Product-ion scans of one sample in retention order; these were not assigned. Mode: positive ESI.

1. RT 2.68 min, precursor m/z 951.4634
<pre>
pk 189.057 9
pk 286.125 8
pk 318.113 10
pk 327.150 11
pk 399.216 33
pk 400.219 8
pk 414.192 9
pk 454.219 13
pk 456.241 15
pk 511.250 12
pk 528.265 8
pk 585.284 17
pk 587.301 10
pk 608.299 19
pk 610.288 8
pk 665.318 8
pk 778.379 16
pk 779.379 9
pk 822.403 9
pk 835.397 15
pk 949.472 8
pk 951.465 100
</pre>

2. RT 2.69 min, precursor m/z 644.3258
<pre>
pk 86.050 13
pk 159.044 13
pk 184.079 13
pk 187.043 35
pk 189.059 100
pk 212.078 73
pk 213.065 10
pk 227.116 11
pk 230.090 11
pk 244.072 8
pk 255.114 24
pk 286.122 22
pk 310.125 8
pk 327.153 60
pk 328.155 10
pk 343.149 49
pk 354.191 17
pk 357.166 17
pk 428.244 37
pk 429.246 8
pk 456.239 35
pk 457.243 10
</pre>

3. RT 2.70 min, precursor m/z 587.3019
<pre>
pk 86.013 12
pk 86.049 8
pk 127.049 7
pk 143.047 14
pk 155.049 12
pk 157.064 6
pk 171.046 40
pk 189.059 17
pk 201.098 6
pk 205.056 10
pk 211.083 6
pk 229.132 77
pk 230.136 10
pk 268.109 10
pk 286.123 14
pk 286.159 22
pk 300.103 7
pk 318.115 100
pk 319.119 13
pk 353.205 7
pk 399.215 78
pk 400.219 18
</pre>

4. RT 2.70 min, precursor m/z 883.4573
<pre>
pk 187.080 14
pk 188.075 7
pk 242.093 18
pk 244.107 12
pk 259.120 6
pk 313.172 17
pk 341.169 38
pk 343.184 8
pk 398.194 10
pk 428.169 6
pk 513.264 10
pk 527.244 12
pk 541.259 28
pk 542.261 8
pk 584.303 58
pk 585.305 18
pk 612.335 11
pk 640.331 54
pk 641.334 22
pk 697.355 23
pk 698.352 7
pk 883.459 100
</pre>

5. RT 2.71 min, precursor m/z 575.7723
<pre>
pk 70.014 16
pk 86.013 20
pk 143.046 21
pk 143.083 24
pk 155.048 26
pk 171.046 46
pk 189.059 16
pk 227.079 25
pk 268.112 23
pk 284.109 21
pk 286.122 21
pk 302.118 61
pk 303.122 17
pk 339.154 23
pk 359.146 17
pk 369.167 16
pk 397.162 32
pk 472.199 100
pk 473.202 25
pk 481.237 17
pk 509.233 77
pk 510.234 20
</pre>

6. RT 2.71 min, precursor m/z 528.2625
<pre>
pk 70.013 16
pk 86.014 12
pk 86.050 7
pk 127.048 34
pk 143.047 8
pk 155.049 44
pk 156.048 7
pk 171.046 23
pk 173.025 9
pk 173.062 12
pk 197.066 11
pk 211.084 9
pk 225.064 25
pk 229.132 100
pk 230.134 13
pk 240.113 8
pk 240.150 7
pk 286.122 15
pk 286.159 45
pk 351.155 10
pk 399.217 10
pk 528.264 7
</pre>

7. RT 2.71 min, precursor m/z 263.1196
<pre>
pk 70.014 6
pk 86.014 2
pk 91.009 2
pk 98.933 3
pk 103.011 10
pk 104.014 2
pk 107.007 2
pk 116.030 24
pk 116.947 2
pk 118.979 2
pk 120.041 100
pk 121.045 7
pk 129.062 2
pk 134.959 2
pk 139.049 2
pk 152.969 2
pk 156.994 2
pk 182.977 2
pk 184.048 2
pk 185.962 4
pk 200.994 5
pk 206.012 2
</pre>

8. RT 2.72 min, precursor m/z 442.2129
<pre>
pk 74.009 25
pk 83.997 31
pk 86.050 48
pk 101.027 24
pk 102.011 42
pk 110.030 71
pk 116.030 72
pk 129.065 40
pk 140.035 41
pk 155.048 24
pk 156.044 22
pk 181.031 25
pk 199.046 24
pk 203.077 100
pk 217.058 83
pk 227.042 29
pk 231.075 30
pk 235.099 37
pk 244.107 30
pk 245.057 65
pk 253.109 39
pk 346.113 28
</pre>

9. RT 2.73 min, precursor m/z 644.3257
<pre>
pk 86.013 12
pk 86.050 16
pk 155.049 13
pk 159.044 12
pk 171.047 16
pk 184.079 16
pk 187.044 29
pk 189.059 100
pk 212.078 84
pk 230.090 14
pk 244.072 11
pk 255.114 31
pk 286.123 23
pk 304.099 12
pk 318.115 12
pk 327.153 65
pk 343.149 44
pk 354.191 15
pk 357.166 18
pk 428.243 41
pk 456.240 32
pk 457.241 13
</pre>

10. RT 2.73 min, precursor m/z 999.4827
<pre>
pk 155.048 4
pk 187.080 7
pk 244.107 18
pk 301.135 3
pk 311.157 3
pk 440.243 27
pk 441.249 4
pk 497.268 40
pk 498.268 10
pk 503.202 6
pk 542.216 3
pk 560.229 4
pk 596.339 6
pk 738.350 8
pk 739.344 3
pk 756.358 17
pk 757.359 9
pk 758.364 3
pk 813.378 9
pk 814.383 6
pk 996.477 3
pk 999.484 100
</pre>

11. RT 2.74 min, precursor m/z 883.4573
<pre>
pk 86.049 17
pk 155.050 14
pk 171.044 24
pk 187.078 21
pk 189.059 19
pk 242.091 37
pk 244.109 26
pk 313.172 22
pk 341.169 30
pk 343.181 15
pk 357.159 15
pk 414.191 18
pk 442.231 14
pk 527.242 16
pk 541.258 31
pk 584.303 53
pk 585.298 16
pk 612.333 22
pk 640.330 60
pk 641.334 14
pk 697.352 23
pk 883.457 100
</pre>

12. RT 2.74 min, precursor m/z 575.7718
<pre>
pk 70.014 29
pk 86.014 18
pk 143.047 16
pk 155.049 29
pk 159.045 28
pk 171.046 56
pk 187.045 28
pk 189.059 84
pk 229.131 36
pk 268.110 20
pk 284.107 15
pk 286.122 100
pk 302.118 17
pk 339.154 17
pk 343.146 15
pk 396.178 21
pk 456.204 74
pk 457.212 17
pk 481.271 31
pk 509.235 20
pk 509.267 40
pk 573.290 15
</pre>

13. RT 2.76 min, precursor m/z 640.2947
<pre>
pk 155.049 11
pk 159.044 11
pk 171.045 32
pk 187.044 10
pk 189.059 11
pk 212.079 11
pk 268.110 13
pk 318.114 46
pk 319.116 7
pk 327.153 15
pk 339.153 16
pk 396.177 23
pk 415.175 82
pk 416.176 16
pk 472.198 11
pk 481.271 21
pk 509.268 32
pk 510.268 9
pk 525.226 15
pk 582.251 8
pk 585.251 100
pk 586.254 31
</pre>

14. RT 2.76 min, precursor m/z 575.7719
<pre>
pk 70.014 17
pk 86.011 13
pk 155.050 16
pk 159.044 18
pk 171.047 51
pk 187.043 15
pk 189.059 86
pk 226.097 11
pk 229.133 14
pk 268.111 19
pk 286.123 100
pk 287.125 15
pk 339.155 20
pk 340.158 11
pk 343.149 10
pk 396.177 26
pk 456.203 92
pk 457.207 16
pk 481.273 23
pk 509.269 42
pk 510.265 14
pk 525.229 11
</pre>

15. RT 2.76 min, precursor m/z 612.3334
<pre>
pk 70.014 12
pk 86.014 11
pk 110.029 11
pk 127.049 17
pk 143.082 15
pk 155.049 38
pk 169.103 24
pk 171.046 35
pk 197.102 20
pk 226.131 12
pk 229.132 16
pk 254.130 15
pk 268.111 22
pk 272.143 59
pk 273.147 10
pk 329.167 21
pk 339.189 35
pk 367.187 30
pk 442.223 100
pk 443.226 19
pk 458.216 10
pk 612.330 17
</pre>

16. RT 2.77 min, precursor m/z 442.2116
<pre>
pk 83.997 40
pk 86.013 34
pk 86.050 30
pk 102.012 75
pk 110.030 72
pk 116.031 51
pk 129.064 42
pk 140.035 53
pk 141.030 47
pk 159.045 75
pk 185.062 37
pk 199.045 23
pk 203.077 100
pk 213.062 27
pk 213.098 20
pk 217.058 61
pk 227.042 33
pk 231.075 20
pk 235.097 41
pk 245.056 58
pk 253.111 39
pk 416.671 23
</pre>

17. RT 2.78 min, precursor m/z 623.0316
<pre>
pk 171.045 5
pk 263.120 6
pk 289.925 4
pk 318.116 5
pk 331.940 9
pk 351.948 6
pk 393.962 13
pk 413.967 10
pk 415.963 10
pk 434.204 4
pk 455.982 15
pk 457.976 5
pk 475.988 17
pk 477.984 32
pk 540.002 80
pk 541.006 8
pk 558.014 29
pk 623.032 100
</pre>

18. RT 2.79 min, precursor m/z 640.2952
<pre>
pk 70.014 10
pk 155.048 10
pk 159.043 10
pk 171.046 39
pk 187.043 12
pk 226.094 12
pk 268.112 15
pk 318.115 55
pk 339.153 18
pk 357.163 11
pk 396.180 15
pk 415.174 89
pk 416.177 17
pk 472.201 12
pk 481.273 24
pk 496.759 25
pk 497.259 15
pk 509.267 36
pk 510.268 14
pk 525.226 13
pk 585.250 100
pk 586.252 31
</pre>

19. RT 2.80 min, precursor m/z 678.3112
<pre>
pk 86.013 8
pk 120.041 17
pk 155.049 12
pk 171.046 31
pk 214.095 9
pk 233.107 20
pk 242.091 45
pk 244.072 7
pk 261.104 23
pk 286.159 9
pk 290.118 19
pk 318.129 24
pk 357.129 36
pk 361.170 26
pk 389.173 23
pk 414.152 13
pk 504.208 23
pk 513.226 12
pk 531.238 68
pk 532.241 16
pk 660.296 7
pk 678.311 100
</pre>

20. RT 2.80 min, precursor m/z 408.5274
<pre>
pk 70.013 21
pk 83.997 87
pk 86.049 53
pk 102.011 65
pk 110.029 100
pk 116.031 85
pk 129.064 64
pk 139.014 22
pk 155.049 21
pk 156.045 21
pk 176.087 20
pk 181.032 66
pk 197.104 27
pk 199.046 36
pk 215.115 25
pk 217.059 52
pk 226.098 23
pk 227.043 38
pk 235.098 28
pk 244.108 32
pk 245.056 39
pk 253.108 42
</pre>

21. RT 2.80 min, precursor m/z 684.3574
<pre>
pk 70.014 4
pk 86.012 4
pk 155.048 8
pk 157.064 5
pk 171.046 17
pk 199.118 6
pk 229.132 65
pk 230.135 7
pk 256.147 16
pk 268.111 6
pk 286.125 9
pk 286.158 19
pk 300.104 5
pk 318.115 37
pk 319.117 5
pk 341.242 4
pk 353.206 5
pk 399.214 100
pk 400.219 22
pk 456.202 5
pk 528.267 4
pk 684.358 20
</pre>

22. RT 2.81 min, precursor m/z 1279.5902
<pre>
pk 286.122 3
pk 318.118 3
pk 339.153 5
pk 415.175 15
pk 440.203 3
pk 481.285 4
pk 509.265 6
pk 585.248 82
pk 586.254 26
pk 587.258 7
pk 677.324 5
pk 678.323 5
pk 695.340 25
pk 696.338 10
pk 755.353 3
pk 865.417 5
pk 963.449 3
pk 1054.508 3
pk 1093.522 20
pk 1094.533 10
pk 1095.535 3
pk 1279.593 100
</pre>

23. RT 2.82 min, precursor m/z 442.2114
<pre>
pk 74.010 20
pk 83.997 35
pk 86.049 39
pk 101.027 19
pk 102.011 51
pk 110.030 100
pk 116.031 59
pk 129.065 55
pk 140.035 38
pk 141.032 19
pk 181.032 18
pk 185.065 29
pk 199.046 36
pk 203.077 94
pk 213.098 26
pk 217.058 54
pk 227.043 30
pk 231.075 19
pk 235.098 35
pk 244.107 28
pk 245.055 63
pk 253.109 44
</pre>

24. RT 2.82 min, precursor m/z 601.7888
<pre>
pk 86.013 14
pk 102.012 7
pk 141.031 11
pk 143.047 11
pk 159.044 33
pk 171.046 13
pk 187.043 17
pk 244.145 11
pk 285.102 3
pk 286.086 34
pk 287.087 6
pk 300.103 4
pk 301.171 6
pk 371.181 11
pk 399.176 7
pk 414.227 48
pk 415.229 13
pk 456.200 3
pk 508.754 100
pk 509.256 55
pk 509.756 19
pk 561.307 5
</pre>

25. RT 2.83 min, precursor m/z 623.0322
<pre>
pk 263.119 4
pk 289.925 4
pk 331.939 7
pk 351.949 5
pk 353.943 3
pk 393.961 12
pk 413.968 9
pk 415.963 7
pk 434.206 4
pk 455.982 10
pk 457.973 4
pk 475.988 12
pk 477.984 24
pk 540.003 70
pk 541.008 7
pk 558.014 24
pk 623.032 100
</pre>

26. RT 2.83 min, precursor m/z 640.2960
<pre>
pk 70.014 24
pk 86.013 22
pk 86.049 32
pk 155.049 34
pk 171.046 37
pk 189.060 23
pk 226.095 21
pk 229.132 55
pk 258.124 23
pk 286.121 27
pk 286.161 24
pk 318.117 30
pk 353.208 26
pk 412.220 23
pk 415.174 42
pk 496.757 100
pk 497.260 54
pk 497.760 26
pk 509.268 32
pk 555.282 38
pk 585.249 51
pk 612.309 43
</pre>

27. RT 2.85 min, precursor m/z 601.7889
<pre>
pk 86.013 19
pk 102.012 6
pk 141.031 12
pk 143.046 9
pk 159.044 32
pk 171.045 18
pk 187.043 24
pk 189.059 5
pk 226.132 7
pk 244.145 14
pk 286.087 45
pk 301.172 7
pk 371.183 13
pk 399.178 6
pk 414.227 53
pk 415.230 12
pk 431.209 6
pk 456.203 5
pk 508.753 100
pk 509.256 54
pk 509.758 16
pk 561.304 6
</pre>

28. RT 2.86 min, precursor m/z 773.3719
<pre>
pk 189.059 62
pk 229.133 20
pk 258.125 17
pk 286.123 26
pk 300.140 22
pk 341.096 12
pk 354.193 13
pk 399.216 45
pk 415.174 24
pk 444.204 17
pk 454.188 26
pk 472.199 70
pk 473.201 18
pk 483.239 18
pk 539.282 14
pk 557.292 77
pk 558.294 23
pk 567.276 24
pk 585.288 100
pk 586.290 33
pk 771.394 16
pk 773.375 17
</pre>

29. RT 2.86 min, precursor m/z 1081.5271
<pre>
pk 215.116 3
pk 272.139 3
pk 318.109 3
pk 470.258 22
pk 471.260 7
pk 509.273 5
pk 511.283 4
pk 527.280 49
pk 528.281 8
pk 555.243 3
pk 585.276 3
pk 723.396 5
pk 724.418 6
pk 780.428 3
pk 782.374 4
pk 810.364 6
pk 811.363 5
pk 849.382 3
pk 867.397 6
pk 895.464 4
pk 896.463 3
pk 1081.526 100
</pre>

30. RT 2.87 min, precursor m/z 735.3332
<pre>
pk 86.015 6
pk 120.043 8
pk 127.048 8
pk 143.045 7
pk 155.049 9
pk 171.046 19
pk 188.073 7
pk 189.060 17
pk 229.130 13
pk 242.092 36
pk 260.103 6
pk 290.119 13
pk 300.104 7
pk 357.127 17
pk 358.134 8
pk 414.154 7
pk 418.199 14
pk 446.201 8
pk 513.230 9
pk 531.236 100
pk 532.242 23
pk 735.337 14
</pre>

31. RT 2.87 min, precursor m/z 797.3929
<pre>
pk 116.029 19
pk 155.049 30
pk 173.062 30
pk 183.121 12
pk 226.096 17
pk 260.106 13
pk 286.118 14
pk 286.159 13
pk 318.116 17
pk 370.196 15
pk 383.219 20
pk 399.216 21
pk 440.245 22
pk 493.218 12
pk 513.230 13
pk 605.782 20
pk 610.314 13
pk 665.365 14
pk 780.360 29
pk 781.359 12
pk 795.354 100
pk 797.386 45
</pre>

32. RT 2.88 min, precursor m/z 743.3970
<pre>
pk 86.014 4
pk 129.065 6
pk 157.064 10
pk 171.046 10
pk 197.139 4
pk 214.094 3
pk 225.137 8
pk 256.146 8
pk 285.176 5
pk 299.192 7
pk 313.172 36
pk 314.176 6
pk 318.115 100
pk 319.118 14
pk 324.214 6
pk 327.190 19
pk 398.267 28
pk 399.270 6
pk 426.264 25
pk 427.267 6
pk 431.206 4
pk 743.397 11
</pre>

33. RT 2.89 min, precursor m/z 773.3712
<pre>
pk 86.049 31
pk 189.059 91
pk 229.131 14
pk 243.112 16
pk 258.125 18
pk 286.122 43
pk 300.140 24
pk 354.190 17
pk 399.216 30
pk 415.174 22
pk 426.195 16
pk 444.201 26
pk 454.187 25
pk 472.199 88
pk 473.202 19
pk 483.241 23
pk 557.291 72
pk 558.294 18
pk 567.274 19
pk 585.286 100
pk 586.290 32
pk 773.371 21
</pre>

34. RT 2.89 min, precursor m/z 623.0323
<pre>
pk 229.074 4
pk 289.924 4
pk 331.941 5
pk 351.945 4
pk 353.943 4
pk 393.962 12
pk 413.968 9
pk 415.963 10
pk 455.981 12
pk 475.988 14
pk 477.985 26
pk 478.981 4
pk 540.003 71
pk 541.006 9
pk 558.015 21
pk 559.019 4
pk 623.032 100
</pre>

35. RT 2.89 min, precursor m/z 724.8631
<pre>
pk 70.013 20
pk 86.050 34
pk 116.032 25
pk 155.047 28
pk 173.062 100
pk 183.121 31
pk 189.059 36
pk 201.097 16
pk 211.119 16
pk 244.110 16
pk 268.149 28
pk 383.218 32
pk 440.241 19
pk 496.756 43
pk 497.257 23
pk 533.747 19
pk 555.293 16
pk 612.310 31
pk 616.273 16
pk 638.819 18
pk 639.321 16
pk 723.316 17
</pre>

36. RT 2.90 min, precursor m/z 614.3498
<pre>
pk 86.014 8
pk 86.049 10
pk 120.042 9
pk 129.065 13
pk 155.049 13
pk 157.065 19
pk 171.046 15
pk 189.059 100
pk 190.060 13
pk 197.139 9
pk 214.092 7
pk 225.137 15
pk 256.147 18
pk 285.174 14
pk 299.191 10
pk 313.172 48
pk 314.174 11
pk 324.214 9
pk 327.187 25
pk 398.268 34
pk 426.265 13
pk 611.263 12
</pre>

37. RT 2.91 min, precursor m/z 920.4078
<pre>
pk 132.028 14
pk 285.102 13
pk 286.086 85
pk 303.115 16
pk 371.182 34
pk 399.179 47
pk 454.150 14
pk 456.203 29
pk 557.259 16
pk 575.281 23
pk 585.251 59
pk 586.255 18
pk 603.277 42
pk 604.280 14
pk 642.274 29
pk 734.338 84
pk 735.340 34
pk 761.349 16
pk 771.334 18
pk 789.346 100
pk 790.347 45
pk 920.406 93
</pre>

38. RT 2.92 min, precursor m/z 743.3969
<pre>
pk 129.064 6
pk 157.064 9
pk 171.047 11
pk 189.059 6
pk 197.137 5
pk 211.120 5
pk 214.095 4
pk 225.137 9
pk 256.146 6
pk 285.174 7
pk 299.194 8
pk 313.172 37
pk 314.175 9
pk 318.115 100
pk 319.119 14
pk 324.215 6
pk 327.189 19
pk 398.266 28
pk 399.273 6
pk 426.263 23
pk 427.266 5
pk 743.400 10
</pre>

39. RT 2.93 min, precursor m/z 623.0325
<pre>
pk 289.926 4
pk 331.940 7
pk 351.949 5
pk 353.945 4
pk 393.960 14
pk 413.969 10
pk 415.964 11
pk 455.981 14
pk 475.989 12
pk 477.986 26
pk 540.003 77
pk 541.005 7
pk 558.014 26
pk 559.016 4
pk 623.032 100
</pre>

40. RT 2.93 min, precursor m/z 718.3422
<pre>
pk 110.029 40
pk 116.029 21
pk 120.042 16
pk 132.028 29
pk 189.061 25
pk 253.108 26
pk 260.105 100
pk 261.107 18
pk 263.121 16
pk 286.118 18
pk 415.176 18
pk 422.196 42
pk 433.198 30
pk 457.152 17
pk 472.201 26
pk 497.260 18
pk 557.291 31
pk 585.290 44
pk 586.198 18
pk 660.811 24
pk 716.345 20
pk 718.345 67
</pre>

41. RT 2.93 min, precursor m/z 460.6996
<pre>
pk 86.013 24
pk 102.011 15
pk 110.029 10
pk 116.031 13
pk 120.041 31
pk 129.065 11
pk 132.029 97
pk 141.029 21
pk 159.044 40
pk 171.046 18
pk 175.089 8
pk 177.073 12
pk 187.042 14
pk 279.114 11
pk 286.087 100
pk 286.127 8
pk 287.091 24
pk 343.114 16
pk 371.182 23
pk 399.179 10
pk 428.204 10
pk 456.199 15
</pre>

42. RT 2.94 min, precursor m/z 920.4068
<pre>
pk 132.028 20
pk 286.086 83
pk 303.117 16
pk 371.180 43
pk 399.180 55
pk 456.202 23
pk 472.166 16
pk 557.254 14
pk 575.279 29
pk 585.252 73
pk 586.252 24
pk 603.279 45
pk 604.281 16
pk 642.275 29
pk 643.275 14
pk 734.338 87
pk 735.342 31
pk 761.349 17
pk 771.336 15
pk 789.347 100
pk 790.350 53
pk 920.409 80
</pre>

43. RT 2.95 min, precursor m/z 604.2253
<pre>
pk 130.027 4
pk 148.026 4
pk 159.059 3
pk 171.047 4
pk 183.063 8
pk 184.047 41
pk 185.050 4
pk 188.042 5
pk 227.093 4
pk 229.074 100
pk 230.077 13
pk 231.085 3
pk 241.061 5
pk 255.091 4
pk 257.070 3
pk 259.071 12
pk 265.076 5
pk 277.087 5
pk 300.118 2
pk 328.117 6
pk 457.167 4
pk 604.230 3
</pre>

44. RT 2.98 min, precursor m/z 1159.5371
<pre>
pk 284.145 4
pk 311.156 2
pk 318.132 2
pk 355.149 3
pk 403.225 5
pk 431.220 2
pk 541.230 14
pk 542.223 2
pk 559.234 5
pk 601.302 2
pk 711.280 3
pk 711.339 2
pk 729.309 45
pk 730.310 8
pk 731.336 2
pk 842.404 4
pk 971.460 8
pk 972.467 3
pk 973.474 3
pk 1013.461 2
pk 1141.527 3
pk 1159.535 100
</pre>

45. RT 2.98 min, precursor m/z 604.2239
<pre>
pk 130.026 7
pk 156.048 5
pk 171.045 14
pk 183.062 11
pk 184.048 56
pk 185.052 5
pk 188.043 5
pk 189.059 10
pk 197.103 4
pk 201.098 5
pk 227.090 5
pk 229.074 100
pk 230.077 21
pk 241.062 5
pk 255.091 6
pk 259.074 10
pk 261.102 5
pk 277.087 8
pk 300.119 5
pk 326.159 5
pk 328.116 5
pk 457.165 6
</pre>

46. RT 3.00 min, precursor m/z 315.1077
<pre>
pk 86.012 3
pk 98.931 22
pk 103.012 3
pk 104.991 38
pk 110.029 6
pk 116.945 18
pk 120.041 13
pk 123.040 3
pk 130.030 3
pk 134.961 11
pk 140.043 3
pk 149.026 100
pk 150.029 12
pk 152.973 9
pk 176.959 6
pk 194.973 26
pk 196.982 3
pk 212.987 16
pk 215.000 5
pk 279.116 3
pk 292.970 4
</pre>

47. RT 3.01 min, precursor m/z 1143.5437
<pre>
pk 233.113 2
pk 261.102 2
pk 371.146 2
pk 403.220 2
pk 431.219 4
pk 541.223 14
pk 542.227 8
pk 543.237 7
pk 544.234 2
pk 544.282 2
pk 601.291 2
pk 713.312 31
pk 714.318 12
pk 715.309 4
pk 826.405 2
pk 883.422 2
pk 971.454 10
pk 972.457 7
pk 996.458 3
pk 997.479 2
pk 1126.551 3
pk 1143.541 100
</pre>

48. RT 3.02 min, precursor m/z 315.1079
<pre>
pk 86.049 3
pk 98.930 21
pk 104.990 42
pk 105.994 8
pk 110.031 5
pk 116.946 12
pk 120.039 3
pk 129.067 6
pk 134.960 12
pk 149.026 100
pk 150.030 13
pk 152.973 4
pk 156.048 4
pk 162.997 3
pk 176.960 12
pk 178.993 4
pk 190.935 3
pk 194.974 12
pk 212.986 18
pk 214.996 11
pk 239.068 3
pk 292.973 5
</pre>

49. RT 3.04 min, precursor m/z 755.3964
<pre>
pk 70.014 4
pk 86.049 10
pk 167.051 5
pk 184.078 11
pk 195.048 4
pk 203.041 5
pk 212.078 66
pk 213.082 9
pk 229.132 100
pk 230.135 13
pk 309.133 6
pk 316.133 12
pk 326.154 4
pk 343.185 10
pk 413.195 8
pk 423.222 4
pk 440.243 69
pk 441.245 15
pk 510.218 5
pk 527.244 9
pk 738.376 4
pk 755.399 8
</pre>

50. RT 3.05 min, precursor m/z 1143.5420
<pre>
pk 160.146 3
pk 256.153 3
pk 412.176 3
pk 415.208 3
pk 440.247 3
pk 541.226 17
pk 543.234 4
pk 656.289 4
pk 713.321 31
pk 714.321 14
pk 729.306 6
pk 767.361 3
pk 809.298 4
pk 971.449 8
pk 972.454 9
pk 996.458 3
pk 1143.543 100
</pre>

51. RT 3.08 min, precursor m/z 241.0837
<pre>
pk 84.034 6
pk 84.911 6
pk 92.999 6
pk 98.932 100
pk 100.964 6
pk 116.946 80
pk 118.977 5
pk 134.959 54
pk 139.965 9
pk 144.010 6
pk 152.973 53
pk 156.997 10
pk 158.965 7
pk 167.950 6
pk 179.972 7
pk 182.978 16
pk 185.965 17
pk 198.973 6
pk 200.990 25
pk 214.997 17
pk 241.086 8
</pre>

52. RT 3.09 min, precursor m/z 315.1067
<pre>
pk 84.034 7
pk 91.009 3
pk 98.931 16
pk 104.991 30
pk 116.946 12
pk 129.062 3
pk 130.028 4
pk 134.958 6
pk 144.010 9
pk 149.026 100
pk 150.030 12
pk 152.972 5
pk 168.986 3
pk 176.960 13
pk 194.974 15
pk 196.968 5
pk 212.985 12
pk 214.996 8
pk 229.015 3
pk 253.013 2
pk 254.013 4
pk 274.960 2
</pre>

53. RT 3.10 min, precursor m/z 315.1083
<pre>
pk 95.044 3
pk 98.931 14
pk 100.930 3
pk 104.991 45
pk 105.996 5
pk 116.946 20
pk 134.959 12
pk 144.009 10
pk 149.026 100
pk 150.029 12
pk 151.032 4
pk 152.975 3
pk 156.906 3
pk 176.958 5
pk 178.991 4
pk 184.049 3
pk 194.975 28
pk 196.982 4
pk 212.984 7
pk 214.999 11
pk 289.025 3
pk 292.970 4
</pre>

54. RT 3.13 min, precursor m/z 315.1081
<pre>
pk 84.038 3
pk 98.932 12
pk 104.991 42
pk 105.995 3
pk 110.030 2
pk 116.945 14
pk 134.961 10
pk 144.008 8
pk 149.025 100
pk 150.029 8
pk 152.974 8
pk 160.980 4
pk 176.959 6
pk 194.973 23
pk 196.968 3
pk 196.984 3
pk 212.988 15
pk 215.002 7
pk 229.015 3
pk 229.070 3
pk 256.953 3
pk 292.969 4
</pre>

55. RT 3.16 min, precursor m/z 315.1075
<pre>
pk 84.032 3
pk 98.931 27
pk 104.991 32
pk 105.994 5
pk 116.945 14
pk 119.923 3
pk 134.960 12
pk 144.010 3
pk 149.026 100
pk 150.029 10
pk 152.953 3
pk 152.971 6
pk 155.950 3
pk 156.043 4
pk 169.994 3
pk 176.959 4
pk 194.091 4
pk 194.973 16
pk 212.987 13
pk 214.995 5
pk 290.932 3
pk 292.971 5
</pre>

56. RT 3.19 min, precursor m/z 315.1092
<pre>
pk 70.016 3
pk 98.931 14
pk 104.991 40
pk 105.994 7
pk 110.030 4
pk 116.944 13
pk 134.959 8
pk 149.025 100
pk 150.031 10
pk 152.974 3
pk 169.997 3
pk 176.960 9
pk 178.992 5
pk 188.943 4
pk 194.091 3
pk 194.974 21
pk 195.975 4
pk 212.985 12
pk 214.998 4
pk 226.067 3
pk 252.953 3
pk 292.968 3
</pre>

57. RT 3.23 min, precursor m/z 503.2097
<pre>
pk 83.996 3
pk 86.014 2
pk 110.031 3
pk 130.028 10
pk 144.046 2
pk 146.029 2
pk 148.024 3
pk 156.047 3
pk 183.062 17
pk 184.046 46
pk 185.050 8
pk 188.042 13
pk 199.080 5
pk 200.083 2
pk 211.062 2
pk 229.074 100
pk 230.079 17
pk 247.103 3
pk 255.125 2
pk 257.071 4
pk 283.129 4
pk 358.167 2
</pre>

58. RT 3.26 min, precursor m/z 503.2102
<pre>
pk 86.050 4
pk 110.029 3
pk 129.065 5
pk 130.028 9
pk 136.040 4
pk 146.025 9
pk 159.063 5
pk 159.974 3
pk 182.052 3
pk 183.060 12
pk 184.047 45
pk 185.048 7
pk 188.044 9
pk 195.063 4
pk 229.074 100
pk 230.078 17
pk 231.088 5
pk 265.117 3
pk 283.127 5
pk 318.069 3
pk 431.185 4
pk 441.164 3
</pre>

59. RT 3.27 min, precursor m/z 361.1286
<pre>
pk 104.991 49
pk 110.032 5
pk 134.960 6
pk 152.976 5
pk 163.043 100
pk 164.047 9
pk 197.004 6
pk 199.097 6
pk 213.078 7
pk 227.093 7
pk 241.080 5
pk 243.066 6
pk 255.090 16
pk 273.105 49
pk 274.103 13
pk 284.093 6
pk 301.100 18
pk 302.103 5
pk 328.097 6
pk 333.130 9
</pre>

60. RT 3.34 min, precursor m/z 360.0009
<pre>
pk 104.991 48
pk 110.031 4
pk 152.973 5
pk 163.044 100
pk 164.047 14
pk 173.053 5
pk 212.984 4
pk 227.082 7
pk 250.965 4
pk 274.960 5
pk 280.036 4
pk 292.970 17
pk 313.173 4
pk 342.155 7
</pre>

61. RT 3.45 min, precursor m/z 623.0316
<pre>
pk 331.939 8
pk 351.949 7
pk 353.943 5
pk 393.960 12
pk 413.967 10
pk 415.965 9
pk 455.981 15
pk 457.976 4
pk 475.990 14
pk 477.985 29
pk 540.003 79
pk 541.005 9
pk 558.014 29
pk 559.019 5
pk 623.032 100
</pre>

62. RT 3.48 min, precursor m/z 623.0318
<pre>
pk 331.941 8
pk 351.948 6
pk 353.941 4
pk 393.962 15
pk 413.968 9
pk 415.964 13
pk 455.979 13
pk 457.971 4
pk 475.988 18
pk 477.984 28
pk 540.003 73
pk 541.007 10
pk 558.013 30
pk 623.032 100
</pre>

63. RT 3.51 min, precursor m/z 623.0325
<pre>
pk 287.931 3
pk 289.925 7
pk 329.944 3
pk 331.942 7
pk 351.947 5
pk 353.941 3
pk 373.955 4
pk 393.961 14
pk 395.956 5
pk 413.968 10
pk 415.964 10
pk 455.981 15
pk 457.978 4
pk 475.985 15
pk 477.983 27
pk 540.003 74
pk 541.007 10
pk 558.015 26
pk 623.032 100
</pre>

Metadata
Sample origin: Xenorhabdus hominickii
Acquired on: impact HD
Run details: medium: DSMZ medium 514; strain: DSM 17903; extract: water; setting: growth temperature 28 C
Title: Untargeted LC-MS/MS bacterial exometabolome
